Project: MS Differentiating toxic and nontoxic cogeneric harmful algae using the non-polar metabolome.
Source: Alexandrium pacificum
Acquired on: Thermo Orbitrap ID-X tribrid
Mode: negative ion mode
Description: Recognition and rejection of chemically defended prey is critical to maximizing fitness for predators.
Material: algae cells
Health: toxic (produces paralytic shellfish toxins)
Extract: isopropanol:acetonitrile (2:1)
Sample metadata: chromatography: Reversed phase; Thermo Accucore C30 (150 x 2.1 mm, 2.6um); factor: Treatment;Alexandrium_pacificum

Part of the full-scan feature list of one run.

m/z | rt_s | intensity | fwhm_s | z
537.381 | 128 | 9.6e5 | 17 | 1
523.365 | 128 | 8.5e5 | 30 | 1
655.442 | 128 | 8.0e5 | 14 | 1
599.416 | 128 | 7.9e5 | 13 | 1
507.370 | 128 | 7.5e5 | 14 | -
709.490 | 128 | 7.2e5 | 9 | -
854.543 | 128 | 7.1e5 | 3 | 1
607.421 | 128 | 6.8e5 | 8 | -
662.346 | 128 | 5.8e5 | 4 | -
711.469 | 128 | 5.6e5 | 15 | 1
684.433 | 128 | 5.5e5 | 4 | -
739.500 | 128 | 5.5e5 | 8 | 1
641.427 | 128 | 5.1e5 | 20 | -
697.453 | 128 | 4.9e5 | 11 | -
399.339 | 128 | 4.8e5 | 7 | -
735.409 | 128 | 4.6e5 | 4 | -
737.485 | 128 | 4.3e5 | 13 | 1
612.419 | 128 | 4.1e5 | 15 | -
173.435 | 128 | 4.1e5 | 14 | -
671.474 | 128 | 4.1e5 | 11 | -
781.511 | 128 | 4.0e5 | 13 | -
683.437 | 128 | 4.0e5 | 16 | -
741.516 | 128 | 4.0e5 | 18 | -
677.463 | 128 | 3.8e5 | 8 | -
809.542 | 128 | 3.6e5 | 18 | -
765.355 | 128 | 3.5e5 | 4 | -
767.495 | 128 | 3.5e5 | 13 | -
500.405 | 128 | 3.4e5 | 12 | -
657.458 | 128 | 3.3e5 | 16 | -
825.537 | 128 | 3.2e5 | 11 | -
753.479 | 128 | 3.2e5 | 13 | -
755.495 | 128 | 3.2e5 | 22 | -
729.404 | 128 | 3.2e5 | 4 | -
591.426 | 128 | 3.0e5 | 7 | -
823.558 | 128 | 3.0e5 | 10 | -
699.505 | 128 | 2.7e5 | 8 | -
727.464 | 128 | 2.6e5 | 15 | -
643.479 | 128 | 2.6e5 | 8 | -
749.485 | 128 | 2.6e5 | 6 | -
799.522 | 128 | 2.6e5 | 6 | -
851.553 | 128 | 2.5e5 | 8 | -
783.490 | 128 | 2.5e5 | 10 | -
769.474 | 128 | 2.4e5 | 7 | -
757.511 | 128 | 2.0e5 | 5 | -
837.538 | 128 | 2.0e5 | 4 | -
785.506 | 128 | 1.8e5 | 12 | -
669.458 | 129 | 9.2e5 | 11 | 1
641.463 | 129 | 8.2e5 | 7 | 1
681.458 | 129 | 7.7e5 | 11 | 1
498.389 | 129 | 7.6e5 | 13 | -
637.432 | 129 | 7.5e5 | 18 | -
627.447 | 129 | 7.3e5 | 12 | 1
695.474 | 129 | 7.2e5 | 6 | 1
683.474 | 129 | 7.2e5 | 9 | -
667.443 | 129 | 6.9e5 | 11 | 1
725.485 | 129 | 6.3e5 | 8 | 1
635.453 | 129 | 6.2e5 | 7 | -
585.437 | 129 | 6.0e5 | 9 | -
753.410 | 129 | 5.7e5 | 3 | 1
713.485 | 129 | 5.7e5 | 7 | -
653.427 | 129 | 5.6e5 | 12 | 1
833.436 | 129 | 5.6e5 | 4 | -
654.467 | 129 | 5.5e5 | 8 | -
493.354 | 129 | 5.4e5 | 22 | -
843.457 | 129 | 5.4e5 | 4 | 1
519.301 | 129 | 5.3e5 | 3 | -
693.458 | 129 | 5.1e5 | 6 | -
563.395 | 129 | 4.8e5 | 8 | -
577.410 | 129 | 4.8e5 | 10 | -
833.462 | 129 | 4.7e5 | 2 | -
475.268 | 129 | 4.3e5 | 3 | -
400.315 | 129 | 4.3e5 | 6 | -
523.305 | 129 | 4.2e5 | 4 | -
668.482 | 129 | 4.0e5 | 8 | -
741.480 | 129 | 4.0e5 | 14 | -
769.511 | 129 | 4.0e5 | 8 | -
679.442 | 129 | 4.0e5 | 14 | -
685.453 | 129 | 3.9e5 | 23 | -
765.516 | 129 | 3.8e5 | 9 | -
669.422 | 129 | 3.5e5 | 15 | -
639.387 | 129 | 3.4e5 | 3 | -
663.448 | 129 | 3.4e5 | 9 | -
543.428 | 129 | 3.3e5 | 14 | -
954.500 | 129 | 3.2e5 | 7 | -
651.411 | 129 | 3.1e5 | 13 | -
823.522 | 129 | 3.1e5 | 6 | -
629.427 | 129 | 3.1e5 | 14 | -
797.506 | 129 | 2.9e5 | 9 | -
797.542 | 129 | 2.8e5 | 23 | -
670.498 | 129 | 2.7e5 | 6 | -
529.412 | 129 | 2.7e5 | 11 | -
821.543 | 129 | 2.7e5 | 7 | -
635.416 | 129 | 2.7e5 | 13 | -
654.503 | 129 | 2.6e5 | 4 | -
491.375 | 129 | 2.6e5 | 10 | -
649.432 | 129 | 2.6e5 | 19 | -
549.381 | 129 | 2.6e5 | 17 | -
594.409 | 129 | 2.4e5 | 4 | -
657.422 | 129 | 2.3e5 | 30 | -
590.346 | 129 | 9.5e5 | 2 | -
